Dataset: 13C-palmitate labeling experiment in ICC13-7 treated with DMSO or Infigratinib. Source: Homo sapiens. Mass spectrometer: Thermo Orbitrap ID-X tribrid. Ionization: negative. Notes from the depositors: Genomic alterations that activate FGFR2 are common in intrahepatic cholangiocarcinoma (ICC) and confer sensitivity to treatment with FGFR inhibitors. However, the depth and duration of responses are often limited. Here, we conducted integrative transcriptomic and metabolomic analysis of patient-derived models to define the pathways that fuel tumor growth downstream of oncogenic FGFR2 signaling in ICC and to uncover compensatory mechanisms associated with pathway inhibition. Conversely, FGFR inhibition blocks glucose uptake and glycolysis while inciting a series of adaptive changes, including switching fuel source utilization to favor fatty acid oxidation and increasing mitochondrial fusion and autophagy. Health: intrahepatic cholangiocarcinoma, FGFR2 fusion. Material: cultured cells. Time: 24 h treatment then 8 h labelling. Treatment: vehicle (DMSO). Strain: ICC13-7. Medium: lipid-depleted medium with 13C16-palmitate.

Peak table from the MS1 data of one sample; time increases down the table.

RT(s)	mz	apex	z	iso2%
68	188.939	7.9e5	1	-
69	134.895	1.3e6	-	-
69	161.914	9.4e5	1	2
69	100.986	7.4e5	1	1
69	175.043	4.3e5	-	-
69	166.957	3.2e5	-	-
69	117.929	3.1e5	-	-
69	135.895	2.2e5	1	-
69	141.924	1.9e5	1	-
69	144.975	1.8e5	1	4
69	167.932	1.8e5	-	-
69	162.914	1.2e5	1	-
70	94.981	1.8e6	-	-
70	161.914	9.1e5	1	3
70	122.968	2.0e5	-	-
70	135.945	1.4e5	-	-
70	115.921	1.2e5	1	-
70	107.923	1.2e5	-	-
71	161.914	6.5e5	1	4
73	134.895	1.8e6	-	-
73	116.928	1.4e6	-	-
73	188.939	3.8e5	-	-
73	175.043	2.3e5	1	1
73	135.945	1.7e5	1	-
75	84.951	1.2e6	-	-
75	76.970	1.1e6	-	-
75	100.986	5.8e5	-	-
76	116.928	1.7e6	1	1
76	146.966	7.8e5	-	-
76	117.929	4.1e5	1	1
76	141.924	2.1e5	-	-
76	114.934	1.8e5	-	-
76	144.975	1.5e5	-	-
77	84.951	1.0e6	-	-
77	207.069	2.7e5	-	-
77	135.895	2.2e5	1	-
77	166.957	1.4e5	-	-
78	134.895	1.2e6	1	57
78	175.043	6.6e5	-	-
78	146.966	3.2e5	-	-
78	100.986	1.5e5	-	-
78	135.945	1.0e5	1	54
80	76.970	1.2e6	-	-
80	122.967	1.6e5	-	-
81	146.966	4.5e5	-	-
81	117.929	4.2e5	-	-
83	136.892	5.2e5	1	-
83	114.934	2.2e5	-	-
83	161.914	1.4e5	-	-
83	103.040	1.1e5	1	-
84	136.892	7.9e5	1	-
84	84.951	7.3e5	-	-
84	175.043	6.9e5	-	-
85	117.929	4.9e5	1	-
85	144.975	1.3e5	-	-
87	136.892	9.2e5	-	-
87	175.043	8.2e5	1	2
87	188.939	1.3e5	-	-
87	136.893	1.3e5	-	-
88	136.892	6.5e5	-	-
88	141.924	2.6e5	-	-
88	117.929	2.5e5	1	-
88	135.895	2.0e5	1	63
88	135.945	1.8e5	-	-
88	100.986	1.7e5	-	-
88	161.914	1.4e5	-	-
88	194.906	1.2e5	-	-
89	175.043	9.3e5	1	2
89	212.075	9.0e5	-	-
89	132.900	1.5e5	-	-
89	137.940	9.8e4	1	10
90	136.892	1.3e6	-	-
90	135.895	4.2e5	1	31
90	100.986	3.4e5	-	-
90	114.934	2.5e5	-	-
90	103.040	1.7e5	-	-
91	76.970	1.4e6	-	-
91	160.936	1.5e5	-	-
92	134.895	5.3e5	-	-
94	298.943	1.3e6	-	-
94	297.158	1.3e6	-	-
94	373.169	6.0e5	-	-
94	273.127	4.7e5	-	-
94	117.929	3.3e5	-	-
94	135.945	1.4e5	-	-
94	137.892	1.2e5	-	-
95	116.928	6.8e5	1	3
95	136.892	1.6e5	-	-
97	609.329	1.4e6	1	-
97	202.081	1.3e6	-	-
97	77.793	1.3e6	-	-
97	249.150	1.2e6	-	-
97	77.792	1.1e6	-	-
97	74.289	9.2e5	-	-
97	623.344	8.6e5	1	-
97	637.360	7.4e5	-	-
97	298.161	5.9e5	-	-
97	81.296	5.0e5	-	-
97	337.184	5.0e5	-	-
97	81.296	3.6e5	-	-
97	136.892	2.8e5	-	-
97	78.043	2.5e5	-	-
97	143.069	1.2e5	-	-
97	175.043	1.3e5	-	-
99	281.122	1.8e6	-	-
99	321.153	1.3e6	1	-
99	311.176	1.1e6	-	-
99	339.163	1.0e6	-	-
99	269.122	9.1e5	-	-
99	74.288	7.6e5	-	-
99	311.149	7.3e5	-	-
99	339.127	6.9e5	-	-
99	297.117	3.2e5	-	-
99	314.176	3.2e5	-	-
99	297.169	3.0e5	-	-
99	109.932	1.5e5	-	-
99	160.935	1.5e5	-	-
99	132.900	1.1e5	-	-
102	293.122	1.7e6	-	-
102	311.132	1.3e6	-	-
102	303.106	1.1e6	-	-
102	357.138	9.5e5	-	-
102	301.090	9.4e5	-	-
102	291.106	9.1e5	-	-
102	285.171	8.4e5	-	-
102	305.122	7.9e5	-	-
102	281.249	7.5e5	-	-
102	255.070	6.6e5	-	-
102	355.158	6.5e5	-	-
102	279.106	6.2e5	-	-
102	311.159	6.1e5	-	-
102	371.153	4.9e5	-	-
102	447.134	4.3e5	-	-
102	283.101	4.0e5	-	-
102	249.113	3.3e5	-	-
102	311.184	3.2e5	-	-
102	135.895	2.7e5	-	-
102	141.924	2.7e5	-	-
102	101.061	1.6e5	-	-
104	263.075	1.3e6	-	-
104	241.054	1.2e6	-	-
104	269.139	9.2e5	-	-
104	341.143	9.1e5	-	-
104	175.043	8.3e5	-	-
104	162.982	6.9e5	1	-
104	253.090	6.7e5	-	-
104	279.233	6.1e5	-	-
104	136.892	5.0e5	-	-
104	118.993	4.6e5	-	-
104	303.137	4.5e5	-	-
104	273.059	4.0e5	-	-
104	195.139	3.3e5	-	-
104	343.122	2.9e5	-	-
104	293.180	2.6e5	-	-
104	285.134	2.5e5	-	-
104	183.011	2.4e5	-	-
104	135.945	1.3e5	-	-
104	171.103	1.0e5	1	-
105	141.924	1.2e5	-	-
107	227.038	1.6e6	-	-
107	257.176	1.6e6	1	-
107	249.059	1.4e6	-	-
107	167.038	7.6e5	1	-
107	262.062	6.4e5	-	-
107	267.160	5.3e5	-	-
107	327.127	5.1e5	-	-
107	265.145	4.9e5	-	-
107	171.139	4.6e5	-	-
107	153.022	4.5e5	-	-
107	197.155	4.3e5	-	-
107	241.217	4.2e5	-	-
107	236.105	4.0e5	-	-
107	117.929	3.8e5	-	-
107	357.174	3.8e5	-	-
107	269.212	3.4e5	-	-
107	114.934	2.9e5	-	-
107	355.122	2.6e5	-	-
107	333.207	2.5e5	-	-
107	84.951	2.4e5	-	-
107	118.993	2.4e5	-	-
107	271.155	2.2e5	-	-
107	257.140	2.2e5	-	-
107	183.103	2.1e5	-	-
108	116.929	1.2e6	-	-
109	213.186	8.1e5	-	-
109	157.123	7.4e5	-	-
109	247.043	6.8e5	-	-
109	117.929	5.7e5	-	-
109	199.173	5.2e5	-	-
109	271.228	5.2e5	-	-
109	343.158	5.0e5	-	-
109	335.223	4.6e5	-	-
109	215.093	4.6e5	-	-
109	253.145	4.5e5	-	-
109	207.069	3.8e5	-	-
109	173.118	2.9e5	-	-
109	187.134	2.8e5	-	-
109	365.118	2.7e5	-	-
109	182.010	2.7e5	-	-
109	281.139	2.3e5	-	-
109	241.181	2.1e5	-	-
109	243.197	2.0e5	-	-
109	285.243	2.0e5	-	-
109	135.945	1.9e5	-	-
109	165.092	1.8e5	-	-
109	112.986	1.7e5	-	-
109	226.067	1.7e5	-	-
109	165.023	1.6e5	-	-
109	263.129	1.5e5	-	-
109	155.027	1.4e5	-	-
109	132.900	1.3e5	-	-
109	279.124	1.0e5	-	-
110	175.043	8.7e5	1	-
110	136.892	6.5e5	-	-
110	137.892	1.3e5	-	-
111	213.150	1.2e6	-	-
111	229.145	1.1e6	1	-
111	187.007	1.0e6	1	5
111	235.043	1.0e6	1	-
111	319.228	8.3e5	-	-
111	195.030	3.0e5	-	-
111	269.049	3.0e5	-	-
111	299.202	2.2e5	-	-
111	241.108	2.0e5	-	-
111	329.143	2.0e5	-	-
111	215.129	2.0e5	-	-
111	217.108	1.6e5	-	-
111	248.080	1.5e5	-	-
111	193.054	1.4e5	-	-
111	225.113	1.3e5	-	-
111	179.035	1.1e5	-	-
111	118.927	1.0e5	-	-
112	187.007	8.4e5	-	-
112	183.139	5.1e5	-	-
112	134.896	1.3e5	-	-
112	189.113	1.0e5	-	-
114	169.123	8.2e5	1	-
114	186.158	3.1e5	-	-
114	447.206	2.6e5	-	-
114	183.033	1.8e5	-	-
114	229.181	1.5e5	-	-
116	143.108	1.2e6	-	-
116	198.088	3.6e5	-	-
116	95.952	1.1e5	-	-
118	213.023	1.4e6	-	-
118	112.986	1.2e6	-	-
118	307.053	6.9e5	-	-
118	98.956	5.7e5	-	-
118	79.957	5.3e5	-	-
118	252.948	4.7e5	-	-
118	185.118	2.1e5	-	-
118	199.134	1.8e5	-	-
119	143.071	9.9e4	-	-
120	141.092	1.6e6	-	-
120	227.129	8.1e5	-	-
120	187.098	5.3e5	-	-
120	143.106	3.6e5	-	-
120	171.103	3.3e5	-	-
120	177.092	2.9e5	-	-
120	143.105	2.8e5	-	-
120	143.106	2.8e5	-	-
120	498.289	2.2e5	-	-
120	165.019	1.9e5	-	-
120	189.113	1.3e5	-	-
120	201.150	1.3e5	-	-
121	154.022	7.9e5	1	-
121	172.991	5.3e5	1	-
121	136.892	1.6e5	-	-
121	175.098	1.6e5	-	-
122	267.197	1.1e6	1	-
122	129.056	5.6e5	-	-
122	188.039	5.2e5	-	-
122	201.113	5.0e5	-	-
122	181.123	3.9e5	-	-
122	196.025	3.4e5	-	-
122	117.929	3.3e5	-	-
122	329.190	2.6e5	-	-
122	192.049	2.6e5	-	-
122	248.080	2.2e5	-	-
122	115.076	1.9e5	-	-
122	103.040	1.5e5	-	-
122	195.139	1.4e5	-	-
122	151.040	1.4e5	-	-
123	141.092	1.3e6	-	-
123	185.028	2.2e5	-	-
124	215.165	9.6e5	-	-
124	145.087	9.6e5	1	-
124	118.904	6.5e5	-	-
124	175.043	6.1e5	-	-
124	188.039	5.6e5	-	-
124	159.103	4.1e5	-	-
124	203.129	3.4e5	-	-
124	255.033	2.6e5	-	-
124	182.046	2.2e5	-	-
124	120.901	2.2e5	-	-
124	211.134	1.9e5	-	-
124	197.118	1.8e5	-	-
124	185.155	1.8e5	-	-
124	197.082	1.4e5	-	-
124	203.093	1.3e5	-	-
126	162.894	1.0e6	-	-
126	143.106	4.6e5	-	-
126	143.105	3.3e5	-	-
126	143.110	2.2e5	-	-
126	100.986	1.8e5	-	-
126	174.986	1.4e5	-	-
126	185.082	1.3e5	-	-
127	118.904	1.8e6	-	-
127	172.106	2.2e5	-	-
127	167.130	1.3e5	-	-
129	130.059	1.8e6	-	-
129	120.901	6.2e5	-	-
129	159.103	5.2e5	1	-
129	143.109	4.5e5	-	-
129	222.897	3.2e5	-	-
129	224.894	2.7e5	-	-
129	143.110	2.0e5	-	-
129	142.095	1.9e5	1	-
129	216.169	1.5e5	-	-
129	101.061	1.3e5	-	-
129	116.907	1.8e6	-	-
129	154.026	1.3e6	-	-
129	171.139	1.0e6	-	-
129	145.087	7.1e5	-	-
129	180.034	4.1e5	-	-
129	112.987	3.4e5	-	-
129	156.067	2.4e5	-	-
129	182.046	1.9e5	-	-
131	175.043	1.7e6	1	-
131	76.970	1.3e6	-	-
131	212.075	1.1e6	1	-
131	173.118	5.4e5	-	-
131	183.103	4.4e5	1	-
131	155.108	4.3e5	-	-
131	217.108	4.3e5	-	-
131	202.081	4.2e5	-	-
131	164.891	4.1e5	-	-
131	141.924	3.9e5	-	-
131	169.087	3.7e5	-	-
131	121.030	3.7e5	-	-
131	225.113	3.6e5	-	-
131	185.118	3.2e5	-	-
131	159.066	3.0e5	-	-
131	114.934	2.9e5	-	-
131	94.982	2.7e5	-	-
131	207.012	2.5e5	-	-
131	155.035	2.4e5	-	-
131	167.108	2.4e5	-	-
131	175.098	2.4e5	-	-
131	197.118	2.3e5	-	-
131	99.926	2.2e5	-	-
131	211.098	2.1e5	-	-
131	84.951	2.1e5	-	-
131	177.076	2.1e5	-	-
131	155.071	2.1e5	-	-
131	118.927	2.0e5	-	-
131	215.002	2.0e5	-	-
131	100.986	1.7e5	-	-
131	251.092	1.7e5	-	-
131	103.040	1.6e5	-	-
131	194.906	1.5e5	-	-
131	253.145	1.5e5	-	-
131	199.061	1.3e5	-	-
131	137.941	1.3e5	-	-
131	201.077	1.2e5	-	-
131	313.175	1.1e5	-	-
131	127.076	1.1e6	1	-
131	187.098	4.4e5	-	-
131	120.901	3.3e5	-	-
131	193.051	2.2e5	-	-
131	135.945	1.6e5	-	-
133	160.897	5.0e5	-	-
133	157.087	4.7e5	-	-
133	173.118	4.4e5	-	-
133	135.895	2.6e5	-	-
133	216.854	1.8e5	-	-
133	200.007	1.1e5	-	-
133	188.951	1.0e5	-	-
134	130.059	1.6e6	1	-
134	127.076	1.4e6	1	-
134	143.109	6.5e5	-	-
134	117.929	4.8e5	-	-
134	185.082	1.9e5	-	-
135	134.895	1.2e6	-	-
135	94.038	7.8e5	-	-
135	147.085	5.5e5	-	-
135	197.061	1.4e5	-	-
136	137.021	2.1e5	-	-
136	137.027	1.5e5	-	-
137	171.012	1.1e6	-	-
137	175.043	4.2e5	-	-
137	162.894	1.7e5	-	-
137	174.023	1.3e5	-	-
138	134.895	9.8e5	-	-
138	141.092	3.7e5	-	-
138	187.134	2.5e5	-	-
138	193.123	1.1e5	-	-
139	172.098	1.2e6	1	-
139	129.057	9.1e5	-	-
139	127.076	7.7e5	-	-
